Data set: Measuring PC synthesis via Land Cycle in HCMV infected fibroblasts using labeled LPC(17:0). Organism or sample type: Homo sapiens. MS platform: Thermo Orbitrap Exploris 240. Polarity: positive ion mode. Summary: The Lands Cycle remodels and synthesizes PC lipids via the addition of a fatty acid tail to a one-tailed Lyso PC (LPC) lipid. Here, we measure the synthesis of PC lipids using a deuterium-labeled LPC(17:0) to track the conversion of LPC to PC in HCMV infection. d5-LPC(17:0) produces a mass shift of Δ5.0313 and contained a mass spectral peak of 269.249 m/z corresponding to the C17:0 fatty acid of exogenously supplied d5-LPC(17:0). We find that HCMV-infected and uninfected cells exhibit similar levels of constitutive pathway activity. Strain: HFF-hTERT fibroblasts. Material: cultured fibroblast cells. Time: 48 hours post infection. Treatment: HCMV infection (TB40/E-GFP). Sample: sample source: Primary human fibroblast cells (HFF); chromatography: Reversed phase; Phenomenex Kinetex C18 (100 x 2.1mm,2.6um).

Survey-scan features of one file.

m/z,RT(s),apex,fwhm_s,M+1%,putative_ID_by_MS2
273.1671,99,5.7e6,14,13,
331.2090,99,3.6e6,14,15,
215.1253,99,2.1e6,14,9,
384.2956,104,1.6e6,26,20,
389.2510,104,1.5e6,12,23,
309.2271,104,1.4e6,23,-,
367.2690,105,2.2e6,25,20,
596.2000,105,1.4e6,19,41,
266.1726,105,1.3e6,15,13,
442.3374,108,1.9e6,25,24,
558.4209,122,3.0e6,28,32,
500.3792,122,2.1e6,29,-,
616.4627,130,1.9e6,28,31,C30H66NO11+
674.5044,139,9.4e5,26,38,
367.2380,140,1.7e6,20,23,2-Benzyl-2-dimethylamino-1-(4-morpholinophenyl)-1-butanone; C23H30N2O2 [M+H]+
544.3397,253,1.1e6,25,32,
502.2927,256,1.1e6,25,-,
346.3315,267,2.1e6,18,21,
546.3553,274,8.9e5,14,39,LPC 20:3; C28H52NO7P [M+H]+
496.3396,276,3.9e6,15,25,LPC 16:0; C24H50NO7P [M+H]+
269.0993,277,9.9e6,12,18,
241.0681,278,1.3e6,12,16,
522.3552,279,3.6e6,18,31,C26H53NO7P+
358.3679,280,1.9e6,12,22,
314.3417,285,8.4e5,11,-,
550.3502,286,7.8e5,11,30,C27H53NO8P+
418.3891,294,1.2e6,10,26,
515.3867,295,9.6e5,11,26,
650.4388,295,9.4e5,12,40,
256.2633,300,1.7e7,12,17,
637.3048,303,7.8e5,6,30,
374.3628,304,8.5e6,12,23,
530.4413,305,2.0e6,13,36,
535.3967,306,9.2e5,13,32,
369.2998,306,8.7e5,14,27,C22H41O4+
614.5350,307,7.8e5,9,42,
313.2736,309,4.6e6,7,21,
524.3709,309,6.0e6,9,28,
353.2662,309,5.4e6,7,18,
331.2842,309,1.4e6,7,21,
282.2790,311,6.5e6,7,19,
413.3237,319,8.9e5,6,22,
284.2946,333,1.9e7,15,19,
381.2975,337,1.6e7,5,22,
341.3049,337,1.4e7,5,21,
359.3155,337,9.4e6,5,22,
402.3386,337,2.3e6,5,20,
739.6051,337,1.8e6,3,40,
407.2939,337,1.5e6,5,23,
285.2787,337,9.7e5,5,19,
742.6350,337,8.3e5,3,41,
310.3103,338,3.5e6,5,20,
342.3365,342,9.9e5,4,25,C21H44NO2+
401.3414,345,1.5e6,4,31,
391.2842,353,2.2e7,6,26,
413.2662,353,8.0e6,7,25,
803.5421,353,1.4e6,4,48,
279.1590,353,1.4e6,6,20,
492.4045,354,1.0e7,7,31,
478.3890,354,1.8e6,7,34,
450.3577,354,1.1e6,7,28,
371.3155,355,9.3e5,5,21,
776.2313,356,7.8e5,4,66,
1153.7194,358,4.9e6,3,61,
1175.7012,358,2.4e6,3,67,
312.3260,358,2.1e6,5,22,
884.5421,360,1.0e6,5,57,
547.5195,362,1.4e6,4,41,C35H67N2O2+
338.3416,363,4.1e7,4,23,C22H44NO+
360.3236,363,3.1e6,4,23,
675.6755,363,2.9e6,3,48,
439.4621,363,1.3e6,4,31,
321.3150,363,1.2e6,4,27,
558.4724,364,1.0e7,6,36,
397.3312,364,5.1e6,7,28,
642.5662,364,4.7e6,7,41,
563.4278,365,4.4e6,6,36,
369.2998,365,1.8e6,7,23,C22H41O4+
776.5791,368,1.1e6,8,50,
1227.7573,371,1.7e6,4,65,
1249.7392,371,1.5e6,4,65,
838.5581,373,2.0e6,6,57,
843.5134,373,1.6e6,6,52,C46H77O10P [M+Na]+
419.3156,373,1.0e6,16,25,
502.4102,373,9.9e5,14,-,
762.6234,379,1.7e6,6,47,
876.5583,380,9.7e5,5,53,
881.5138,380,8.6e5,5,51,
1024.6767,381,8.3e6,4,57,
1046.6587,381,5.0e6,4,58,
697.5249,382,8.2e5,8,44,C37H75N2NaO6P+
675.5429,383,7.1e6,7,41,
902.5739,384,2.7e6,5,50,
907.5292,384,2.1e6,5,50,C47H81O13P [M+Na]+
885.5475,384,9.1e5,4,56,C47H81O13P [M+H]+
340.3573,385,5.1e6,4,23,C22H46NO+
625.5187,385,1.2e6,5,44,C41H69O4+
797.5294,387,1.4e6,6,44,C42H79NaO10P+
792.5741,387,8.8e5,6,47,
339.2892,387,8.3e5,5,19,C21H39O3+
366.3730,389,1.2e6,5,26,
702.5063,389,9.2e5,12,42,
701.5586,390,9.5e6,9,42,C39H78N2O6P+
678.5063,390,4.7e6,10,39,C36H73NO8P+
723.5405,390,1.1e6,9,42,
862.6237,391,1.9e6,4,49,Hex2Cer 34:1;O2; C46H87NO13 [M+H]+
884.6056,391,1.5e6,4,47,
677.5590,392,8.0e5,8,46,
719.5691,394,2.2e6,8,38,
577.5188,394,1.3e6,5,39,C37H69O4+
859.5294,394,1.1e6,5,46,C43H81O13P [M+Na]+
854.5740,394,8.1e5,5,52,
689.5586,395,6.1e6,9,42,
429.3727,395,1.5e6,4,29,C29H49O2+
704.5219,399,9.8e6,16,-,C38H75NO8P+
706.5279,399,9.6e5,14,-,
462.1465,400,5.6e6,4,25,
429.0886,400,4.0e6,4,24,
445.1200,400,3.4e6,4,24,
359.0284,400,2.5e6,4,23,
537.5352,400,1.7e6,6,40,C34H69N2O2+
880.5895,400,1.6e6,6,50,
603.5344,400,1.6e6,6,41,C39H71O4+
885.5449,400,1.5e6,6,53,C45H83O13P [M+Na]+
341.0177,400,8.5e5,4,33,
863.5630,400,8.0e5,6,61,
778.5370,401,1.4e6,15,51,
577.5187,401,1.2e6,5,43,C37H70O5 [M+H-H2O]+
705.5252,401,4.1e6,15,-,
928.5892,401,1.2e6,4,62,
764.6387,402,2.9e6,6,55,
531.4076,402,1.4e6,5,33,C30H59O5S+
904.5894,403,1.4e7,5,56,
627.5342,403,7.3e6,4,45,C41H71O4+
887.5629,403,5.3e6,5,57,
931.5265,403,2.3e6,4,56,
716.5218,403,9.6e5,13,50,C39H74NO8P [M+H]+
909.5446,404,9.9e6,4,50,
692.5219,405,4.3e6,11,38,
369.2998,405,4.0e6,10,23,
530.4413,406,9.6e6,10,33,
614.5349,406,5.4e6,11,-,
754.5369,406,3.2e6,11,43,
535.3966,406,2.5e6,11,35,
722.5532,406,2.1e6,4,38,
600.5193,406,1.2e6,11,-,
682.5606,406,1.1e6,4,36,
1052.7077,406,8.7e5,5,54,
700.5719,406,1.8e6,4,45,HexCer 34:1;O2; C40H77NO8 [M+H]+
726.0581,407,1.1e6,7,-,
1261.8148,407,1.0e6,5,100,
703.5738,408,3.3e8,7,43,
725.5558,408,3.1e7,8,49,
804.5526,408,2.3e6,11,54,C46H78NO8P [M+H]+
729.5701,408,2.2e6,7,54,
793.5430,408,2.2e6,9,41,
741.5306,408,1.6e6,5,66,
930.6049,408,1.1e6,6,64,
935.5602,408,8.4e5,5,75,
572.4881,408,8.1e5,11,-,
776.5788,409,9.7e5,9,46,
615.5383,410,2.3e6,11,28,
784.5080,410,8.8e5,16,63,
718.5373,410,1.0e7,14,45,
738.5055,410,8.3e5,5,57,C41H73NO8P+
492.4772,413,1.8e6,4,30,Cer 32:1;O2; C32H63NO3 [M+H-H2O]+
792.5528,413,8.0e5,22,-,
730.5372,415,2.5e7,20,46,
656.5819,415,1.8e6,5,47,
628.5506,415,1.3e6,7,-,
780.5526,415,2.0e7,13,47,
586.5038,415,1.4e7,6,39,C34H64O6 [M+NH4]+
670.5976,415,1.0e7,6,44,
425.3624,415,5.1e6,6,23,C26H49O4+
591.4591,415,4.9e6,5,35,
397.3312,415,4.7e6,6,25,C24H45O4+
752.5190,415,1.4e6,11,43,
607.4331,415,9.1e5,6,40,
802.5346,416,1.1e6,11,43,
858.5241,416,9.5e5,9,56,C46H78NO10P [M+Na]+
730.5928,417,1.9e6,11,27,
368.3886,417,1.3e6,5,21,C24H50NO+
706.5373,418,4.8e7,12,43,C38H76NO8P [M+H]+
728.5195,419,2.8e6,10,42,
729.5897,419,4.6e6,11,-,SM 36:2;O2; C41H81N2O6P [M+H]+
830.5686,419,7.8e5,13,-,
911.5602,420,7.6e6,5,52,C47H85O13P [M+Na]+
727.5720,420,3.1e6,7,52,
933.5419,420,1.4e6,5,53,
887.5604,420,1.4e6,5,52,C45H85O13P [M+Na]+
736.5844,420,1.1e6,11,52,
705.5899,421,4.6e7,9,44,C39H82N2O6P+
518.4929,421,4.2e6,4,39,C34H64NO2+
1488.8913,421,8.0e5,4,84,
906.6049,422,1.7e7,5,49,C47H89NO13P+
629.5498,422,1.1e7,5,40,
889.5784,422,6.8e6,5,58,
605.5499,422,3.2e6,4,45,C39H73O4+
882.6049,422,3.2e6,4,41,
1466.9088,422,2.1e6,4,90,
768.5527,422,1.8e6,14,51,
865.5782,422,1.5e6,6,50,
1483.9357,422,8.7e5,4,73,
756.5526,423,2.0e7,10,48,
1237.8140,423,4.9e6,4,62,
836.5419,423,4.0e6,7,47,
788.5424,423,3.1e6,10,49,PS 36:2; C42H78NO10P [M+H]+
762.5269,423,2.4e6,24,56,C40H76NO10P [M+H]+
690.5063,423,1.5e6,9,46,
1259.7962,423,9.5e5,4,98,
717.5898,423,9.2e6,7,46,
744.5528,423,6.5e6,13,46,
838.5588,423,2.2e6,8,57,
369.3515,423,2.2e6,4,22,
497.3578,423,9.6e5,5,29,
760.5842,423,9.5e5,5,45,
818.5681,423,8.9e5,8,48,
865.7006,423,8.0e5,5,77,
932.6206,424,1.7e6,5,60,PI 40:4; C49H87O13P [M+NH4]+
376.2118,424,1.1e6,11,22,
732.5527,425,2.7e8,11,44,
764.5212,425,2.1e7,4,44,
716.5218,425,3.7e6,6,46,C39H75NO8P+
786.5031,425,2.1e6,5,41,
795.5717,425,1.6e6,11,28,
776.5425,425,1.2e6,7,-,PS 35:1; C41H78NO10P [M+H]+
762.6002,425,7.9e5,6,40,
1263.8300,426,1.9e7,3,71,
814.5584,426,4.8e6,10,44,
1285.8120,426,2.8e6,5,75,
536.5035,426,2.6e6,4,36,
722.5113,427,1.2e7,5,42,C41H73NO7P+
740.5214,427,1.0e7,5,46,
762.5033,427,1.4e6,5,50,C41H74NNaO8P+
908.6208,427,1.2e6,6,57,
822.5218,427,1.1e6,9,-,
920.6203,427,1.1e6,5,60,
524.5035,427,8.2e5,4,-,
794.5682,428,3.1e6,14,-,
506.4929,428,2.2e6,4,34,C33H65NO3 [M+H-H2O]+
744.4929,428,1.9e6,5,50,
754.5346,429,9.0e6,12,43,
631.5655,429,8.1e5,8,46,
806.5682,430,3.5e7,13,54,
828.5500,430,1.6e6,10,46,C46H80NO8P [M+Na]+
721.5565,431,7.7e6,10,25,
790.5370,431,5.5e6,6,53,
858.6201,431,1.6e6,4,39,
812.5189,431,1.2e6,6,73,
842.6251,432,8.8e5,10,55,
758.5682,433,1.5e8,13,46,
782.5682,433,1.0e8,9,51,
720.5531,433,2.0e7,10,-,
804.5502,433,4.4e6,11,52,
764.5575,433,3.4e6,11,43,PC O-36:6; C44H78NO7P [M+H]+
766.5369,434,8.3e6,10,62,C43H77NO8P+
791.5615,434,7.9e6,14,-,
536.1651,434,7.3e6,4,34,
788.5187,434,2.5e6,5,40,
503.1073,434,2.1e6,4,31,
714.5424,434,1.2e6,12,-,
519.1386,434,9.6e5,3,-,
854.5651,435,9.0e5,8,59,
812.5400,436,5.7e6,14,53,
834.5221,436,1.7e6,12,-,
832.5838,436,1.8e7,10,50,C48H82NO8P [M+H]+
790.5581,436,1.7e7,14,-,
770.5683,436,4.0e6,14,53,C43H80NO8P [M+H]+
792.5647,436,2.1e6,11,20,
719.6056,436,1.6e6,9,40,C40H84N2O6P+
840.5738,436,1.0e6,11,64,
884.6357,436,8.8e5,6,56,
690.5425,437,3.1e6,13,46,
1106.7553,437,9.0e5,4,76,
778.5359,439,1.2e6,5,-,
746.5686,440,5.9e7,12,46,
558.4725,440,2.8e7,6,36,
731.6054,440,2.4e7,9,44,C41H84N2O6P+
397.3312,440,1.4e7,6,29,C24H45O4+
563.4278,440,6.6e6,6,34,
369.2998,440,4.7e6,6,23,
753.5871,440,1.8e6,8,48,C41H83N2O6P [M+Na]+
579.4018,440,1.6e6,6,27,
792.5514,440,1.2e6,6,-,
808.5839,440,7.4e7,14,49,
642.5662,440,1.6e7,6,46,
628.5506,440,3.2e6,6,31,
830.5658,440,3.2e6,13,52,
600.5194,440,2.6e6,6,32,
425.3624,440,1.4e6,7,34,C26H49O4+
585.4834,440,1.3e6,6,19,
640.5504,440,7.8e5,6,38,
748.5265,441,1.7e7,6,46,
770.5083,441,5.1e6,5,53,
792.4903,441,8.8e5,6,42,
692.5585,442,1.6e6,13,-,
934.6358,442,8.5e5,5,61,
564.5152,443,4.1e6,5,46,
1098.0123,443,3.2e6,3,61,
264.2684,443,2.3e6,4,-,
1076.0304,443,1.9e6,2,69,
1100.9400,443,1.1e6,3,65,
576.4749,443,1.0e6,4,-,
520.5085,444,7.3e7,4,37,C34H66NO2+
538.5191,444,2.4e7,4,36,Cer 34:1;O2; C34H67NO3 [M+H]+
560.5009,444,1.0e7,5,32,
639.6393,444,6.1e6,5,44,
502.4980,444,4.3e6,4,39,
665.6353,444,1.9e6,5,37,
816.5742,444,1.3e6,12,57,
625.6236,444,1.2e6,3,55,
768.4898,444,1.1e6,6,42,
563.5192,444,9.0e5,5,-,
724.5269,444,4.1e7,6,44,C41H75NO7P+
746.5088,444,8.6e6,6,49,
794.6256,444,2.9e6,8,52,
1132.7706,444,2.0e6,6,80,
1154.7528,444,1.3e6,5,69,
1448.0471,444,1.1e6,4,76,
1468.9251,444,9.6e5,5,83,
820.5839,445,2.0e6,8,39,
742.5374,445,2.0e6,5,40,
858.5996,445,1.0e6,10,77,
734.5687,446,1.1e8,9,43,
772.5838,446,3.6e7,9,52,C43H83NO8P+
663.4531,446,1.9e7,5,46,
718.5375,446,1.7e7,6,44,
716.5582,446,8.6e6,11,51,C40H78NO7P [M+H]+
764.5729,446,8.1e6,4,53,
796.5839,446,7.8e6,10,48,
762.6228,446,5.9e6,3,53,
790.5733,446,5.7e6,10,46,
680.4795,446,3.4e6,5,48,
750.5574,446,3.1e6,4,60,
1311.8514,446,1.1e6,4,68,
577.5188,446,1.1e6,5,52,
700.5270,446,9.6e5,10,52,
1442.0579,446,7.8e5,4,89,
774.5421,447,8.6e6,6,51,C45H77NO7P+
740.5192,447,3.4e6,4,44,C39H76NNaO8P+
796.5242,447,2.2e6,5,46,C45H76NNaO7P+
757.6207,447,2.0e6,6,42,
1333.8336,447,9.6e5,5,111,
784.5840,448,8.0e7,14,49,
718.5742,448,8.9e6,9,-,
1265.8455,448,6.9e6,4,86,
733.6213,448,5.9e6,7,44,C41H85N2O6P [M+H]+
1287.8277,448,2.2e6,5,83,
721.6446,448,1.5e6,9,49,
766.5729,449,1.8e7,10,53,PC O-36:5; C44H80NO7P [M+H]+
1359.8483,449,4.4e6,4,71,
1337.8670,449,3.8e6,4,79,
565.5663,449,2.6e6,5,40,
820.6415,449,1.2e6,7,-,
1354.8930,449,9.6e5,4,-,
750.5424,450,3.4e7,5,44,C43H76NO7P [M+H]+
772.5239,450,6.3e6,6,39,C43H76NNaO7P+
1510.1207,450,2.4e6,6,114,
783.6364,450,1.3e6,7,-,
804.6213,450,8.9e5,8,-,
789.5591,450,8.3e5,4,-,
1520.1623,451,5.1e6,6,99,
704.5584,451,2.5e6,10,44,
822.5999,451,2.4e6,10,50,C47H85NO8P+
771.5741,451,1.5e6,5,67,
758.2211,451,9.2e5,7,51,
1120.7706,451,8.4e5,6,-,
1532.1025,451,8.2e5,6,128,
760.5836,452,9.1e8,10,45,PC 34:1; C42H82NO8P [M+H]+
742.5741,452,3.2e6,11,40,C42H80NO7P [M+H]+
794.5945,452,1.0e6,8,-,
744.5532,452,1.7e7,6,47,
850.5528,452,2.2e6,11,51,
1504.1306,452,1.4e6,5,87,
603.5343,452,8.0e5,6,-,
840.5240,452,7.8e5,14,-,
792.5524,453,1.4e7,6,39,
766.5345,453,3.0e6,6,49,
798.5396,453,2.8e6,10,45,
783.0673,453,2.7e6,6,-,
562.5165,453,1.3e6,3,-,
1527.1176,453,1.1e6,5,-,
540.5348,454,7.5e6,4,39,
814.5340,454,2.4e6,5,44,
748.5844,455,9.1e6,16,44,PC 33:0; C41H82NO8P [M+H]+
777.5609,455,1.2e6,4,-,
1550.1118,455,8.6e5,5,123,
768.5524,456,4.6e7,5,46,
792.5889,456,8.4e6,15,59,
1546.1777,456,2.4e6,6,74,
1528.1300,456,1.7e6,5,124,
816.5886,456,1.5e6,10,-,
770.5950,456,1.0e6,7,-,
812.5165,456,8.2e5,6,-,
1536.0984,456,8.1e5,5,148,
790.5343,456,7.6e6,6,56,
818.6045,456,3.0e6,13,65,
627.5342,456,1.1e6,5,51,
800.6053,456,9.2e5,14,-,
1554.1429,457,8.4e5,9,110,
